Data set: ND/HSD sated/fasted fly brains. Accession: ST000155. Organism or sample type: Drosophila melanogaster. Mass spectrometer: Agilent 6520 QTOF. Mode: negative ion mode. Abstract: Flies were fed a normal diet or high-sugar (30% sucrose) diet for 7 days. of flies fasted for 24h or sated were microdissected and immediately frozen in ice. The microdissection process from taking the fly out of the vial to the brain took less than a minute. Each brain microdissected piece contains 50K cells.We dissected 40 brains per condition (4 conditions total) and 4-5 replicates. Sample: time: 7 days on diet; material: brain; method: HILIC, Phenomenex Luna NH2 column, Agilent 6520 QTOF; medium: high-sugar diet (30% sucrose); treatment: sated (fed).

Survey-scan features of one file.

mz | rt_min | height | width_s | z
111.020 | 2.97 | 6.7e2 | 33 | -
695.310 | 3.00 | 2.0e3 | 17 | 1
336.326 | 3.02 | 1.3e3 | 15 | -
1010.572 | 3.02 | 6.5e2 | 9 | 1
278.249 | 3.04 | 1.7e3 | 19 | -
151.043 | 3.04 | 1.2e3 | 19 | -
176.980 | 3.04 | 9.2e2 | 7 | -
208.071 | 3.05 | 1.3e3 | 21 | -
254.904 | 3.05 | 8.7e2 | 36 | -
697.304 | 3.05 | 7.3e2 | 6 | -
711.531 | 3.07 | 6.9e2 | 12 | -
285.099 | 3.09 | 1.8e3 | 60 | -
282.277 | 3.09 | 8.2e2 | 19 | -
709.525 | 3.10 | 1.6e3 | 13 | -
727.990 | 3.10 | 8.0e2 | 23 | -
807.985 | 3.10 | 6.6e2 | 7 | -
297.116 | 3.12 | 6.5e2 | 5 | -
609.381 | 3.14 | 1.1e3 | 11 | 1
134.047 | 3.14 | 9.0e2 | 10 | -
697.467 | 3.14 | 7.1e2 | 11 | -
580.344 | 3.15 | 8.8e2 | 8 | -
681.493 | 3.17 | 1.8e3 | 12 | 1
233.046 | 3.17 | 9.7e2 | 35 | -
352.855 | 3.17 | 6.5e2 | 49 | -
138.941 | 3.19 | 8.2e2 | 23 | -
697.292 | 3.19 | 7.5e2 | 13 | -
354.853 | 3.19 | 6.6e2 | 47 | -
192.068 | 3.20 | 1.1e3 | 11 | -
134.046 | 3.20 | 1.0e3 | 13 | -
270.881 | 3.22 | 1.4e3 | 170 | -
114.926 | 3.22 | 6.8e2 | 41 | -
527.305 | 3.24 | 1.3e3 | 9 | -
193.056 | 3.24 | 1.1e3 | 45 | -
151.052 | 3.25 | 7.1e2 | 13 | -
208.070 | 3.27 | 1.4e3 | 77 | -
737.492 | 3.27 | 6.7e2 | 9 | -
603.453 | 3.29 | 1.6e3 | 10 | 1
677.520 | 3.29 | 1.2e3 | 14 | 1
209.071 | 3.29 | 8.0e2 | 10 | -
653.460 | 3.29 | 7.6e2 | 14 | -
718.538 | 3.32 | 1.1e3 | 30 | -
649.492 | 3.32 | 9.8e2 | 12 | -
508.337 | 3.32 | 8.5e2 | 11 | -
675.506 | 3.32 | 6.7e2 | 15 | 1
494.362 | 3.34 | 1.6e3 | 13 | 1
818.562 | 3.34 | 6.7e2 | 24 | -
237.093 | 3.34 | 6.6e2 | 7 | -
210.915 | 3.35 | 1.8e3 | 47 | -
713.500 | 3.35 | 1.4e3 | 17 | -
328.267 | 3.37 | 1.9e3 | 17 | -
279.039 | 3.37 | 1.7e3 | 26 | -
349.245 | 3.37 | 6.4e2 | 16 | -
336.898 | 3.39 | 1.3e3 | 44 | -
176.043 | 3.39 | 1.3e3 | 7 | -
227.197 | 3.39 | 8.9e2 | 11 | -
243.061 | 3.40 | 8.9e2 | 28 | -
600.520 | 3.40 | 8.8e2 | 17 | -
177.038 | 3.40 | 8.5e2 | 24 | -
212.074 | 3.40 | 7.9e2 | 47 | -
615.533 | 3.40 | 7.1e2 | 16 | -
745.559 | 3.42 | 1.4e3 | 10 | -
803.561 | 3.42 | 1.1e3 | 15 | -
506.324 | 3.42 | 6.6e2 | 13 | -
502.291 | 3.45 | 1.1e3 | 15 | -
814.584 | 3.45 | 7.2e2 | 11 | -
737.496 | 3.45 | 7.0e2 | 41 | -
284.265 | 3.45 | 6.3e2 | 17 | -
536.249 | 3.47 | 7.0e2 | 14 | -
237.096 | 3.47 | 6.5e2 | 14 | -
489.282 | 3.49 | 8.1e2 | 17 | -
776.535 | 3.50 | 8.8e2 | 17 | -
186.972 | 3.50 | 8.0e2 | 41 | -
1042.040 | 3.52 | 1.2e3 | 7 | -
261.057 | 3.52 | 8.2e2 | 23 | -
112.985 | 3.52 | 7.8e2 | 25 | -
760.554 | 3.52 | 7.0e2 | 14 | -
247.045 | 3.55 | 1.9e3 | 46 | -
498.258 | 3.55 | 1.7e3 | 15 | 1
713.494 | 3.55 | 1.5e3 | 36 | -
199.170 | 3.55 | 1.0e3 | 12 | -
794.499 | 3.55 | 6.8e2 | 15 | 1
767.522 | 3.57 | 2.0e3 | 15 | 1
279.233 | 3.57 | 1.9e3 | 11 | -
120.036 | 3.57 | 9.2e2 | 8 | -
177.042 | 3.57 | 7.7e2 | 20 | -
438.298 | 3.57 | 7.7e2 | 11 | -
151.058 | 3.57 | 6.7e2 | 30 | -
392.111 | 3.59 | 8.2e2 | 16 | -
286.910 | 3.59 | 7.4e2 | 13 | -
816.571 | 3.59 | 6.8e2 | 64 | 1
552.235 | 3.59 | 6.5e2 | 13 | -
552.226 | 3.60 | 8.4e2 | 13 | -
176.046 | 3.62 | 1.6e3 | 47 | -
292.891 | 3.64 | 7.7e2 | 14 | -
256.236 | 3.64 | 7.5e2 | 58 | -
756.583 | 3.65 | 9.7e2 | 34 | -
152.933 | 3.65 | 7.7e2 | 20 | -
599.534 | 3.65 | 6.6e2 | 7 | -
731.575 | 3.67 | 1.6e3 | 35 | -
754.573 | 3.67 | 6.7e2 | 18 | -
356.134 | 3.69 | 1.3e3 | 35 | -
718.527 | 3.69 | 1.0e3 | 7 | -
732.588 | 3.70 | 2.0e3 | 16 | -
253.216 | 3.70 | 1.4e3 | 15 | -
281.256 | 3.70 | 1.2e3 | 6 | -
545.468 | 3.70 | 6.9e2 | 13 | -
472.244 | 3.72 | 1.2e3 | 13 | -
349.243 | 3.72 | 7.2e2 | 17 | -
212.909 | 3.72 | 7.2e2 | 37 | -
361.007 | 3.72 | 7.2e2 | 47 | -
820.396 | 3.74 | 1.3e3 | 13 | 1
138.942 | 3.74 | 6.5e2 | 9 | -
473.278 | 3.75 | 1.5e3 | 14 | -
409.265 | 3.75 | 1.3e3 | 12 | -
121.031 | 3.75 | 1.0e3 | 11 | -
395.250 | 3.75 | 9.1e2 | 11 | -
733.592 | 3.75 | 8.5e2 | 18 | 1
818.572 | 3.75 | 7.6e2 | 22 | 1
754.569 | 3.75 | 7.2e2 | 19 | -
280.983 | 3.75 | 6.6e2 | 16 | -
653.300 | 3.77 | 2.0e3 | 20 | -
285.099 | 3.77 | 1.7e3 | 50 | -
254.960 | 3.77 | 7.8e2 | 5 | -
689.547 | 3.79 | 1.3e3 | 31 | -
479.483 | 3.79 | 1.2e3 | 16 | -
205.159 | 3.79 | 8.5e2 | 43 | -
210.917 | 3.80 | 1.9e3 | 11 | -
365.235 | 3.80 | 1.2e3 | 15 | -
335.226 | 3.80 | 9.8e2 | 16 | -
181.071 | 3.80 | 7.3e2 | 47 | -
193.054 | 3.82 | 1.3e3 | 40 | -
424.241 | 3.82 | 1.2e3 | 16 | -
351.221 | 3.82 | 9.8e2 | 21 | -
322.214 | 3.82 | 9.8e2 | 15 | -
654.303 | 3.82 | 9.4e2 | 18 | -
199.169 | 3.82 | 8.0e2 | 31 | -
176.982 | 3.84 | 1.3e3 | 80 | -
467.314 | 3.84 | 8.4e2 | 14 | -
89.024 | 3.84 | 6.5e2 | 7 | -
120.038 | 3.85 | 9.6e2 | 20 | -
186.973 | 3.85 | 7.5e2 | 49 | -
737.226 | 3.87 | 1.3e3 | 18 | 1
395.254 | 3.87 | 1.0e3 | 20 | -
480.487 | 3.87 | 7.2e2 | 15 | -
493.464 | 3.87 | 6.4e2 | 17 | -
242.077 | 3.89 | 1.5e3 | 28 | -
336.895 | 3.89 | 1.2e3 | 9 | -
513.305 | 3.89 | 9.7e2 | 6 | -
292.890 | 3.89 | 8.6e2 | 19 | -
233.047 | 3.89 | 8.2e2 | 7 | -
258.920 | 3.90 | 1.3e3 | 62 | -
247.051 | 3.90 | 1.2e3 | 8 | -
557.336 | 3.90 | 7.0e2 | 24 | -
842.424 | 3.90 | 6.8e2 | 7 | 1
569.269 | 3.90 | 6.8e2 | 9 | -
216.036 | 3.90 | 6.3e2 | 27 | -
665.347 | 3.92 | 8.5e2 | 15 | 1
177.039 | 3.92 | 8.1e2 | 20 | -
477.344 | 3.92 | 6.9e2 | 10 | -
114.926 | 3.92 | 6.4e2 | 24 | -
421.404 | 3.94 | 1.7e3 | 25 | 1
437.434 | 3.94 | 1.4e3 | 17 | -
718.529 | 3.94 | 1.1e3 | 13 | -
152.932 | 3.94 | 8.1e2 | 23 | -
361.003 | 3.94 | 6.6e2 | 9 | -
469.282 | 3.95 | 2.1e3 | 18 | 1
513.310 | 3.95 | 1.1e3 | 15 | -
613.343 | 3.95 | 6.6e2 | 16 | -
749.527 | 3.97 | 1.6e3 | 21 | -
475.355 | 3.97 | 1.5e3 | 8 | -
368.976 | 3.97 | 9.5e2 | 15 | -
192.069 | 3.97 | 7.7e2 | 17 | -
791.480 | 3.99 | 6.6e2 | 12 | -
793.500 | 4.02 | 7.3e2 | 21 | -
451.270 | 4.04 | 6.7e2 | 8 | -
807.987 | 4.04 | 6.5e2 | 25 | -
410.408 | 4.05 | 9.9e2 | 14 | -
1031.983 | 4.05 | 9.5e2 | 8 | -
411.387 | 4.05 | 9.5e2 | 12 | -
765.470 | 4.05 | 7.7e2 | 16 | -
968.996 | 4.05 | 7.5e2 | 22 | -
409.405 | 4.07 | 2.0e3 | 18 | -
467.144 | 4.07 | 9.2e2 | 19 | -
254.905 | 4.07 | 7.0e2 | 26 | -
397.384 | 4.09 | 9.8e2 | 14 | -
455.267 | 4.10 | 1.7e3 | 19 | -
465.432 | 4.10 | 1.2e3 | 10 | -
174.953 | 4.10 | 1.1e3 | 10 | -
258.923 | 4.10 | 9.1e2 | 7 | -
397.391 | 4.10 | 8.6e2 | 20 | -
94.981 | 4.12 | 6.4e2 | 18 | -
155.948 | 4.14 | 8.4e2 | 13 | -
465.311 | 4.14 | 7.6e2 | 9 | -
233.044 | 4.14 | 7.5e2 | 16 | -
718.500 | 4.15 | 1.2e3 | 14 | -
529.304 | 4.15 | 1.1e3 | 17 | 1
227.203 | 4.15 | 7.3e2 | 7 | -
174.956 | 4.19 | 1.3e3 | 11 | -
1030.013 | 4.19 | 9.9e2 | 45 | -
543.323 | 4.19 | 6.8e2 | 13 | -
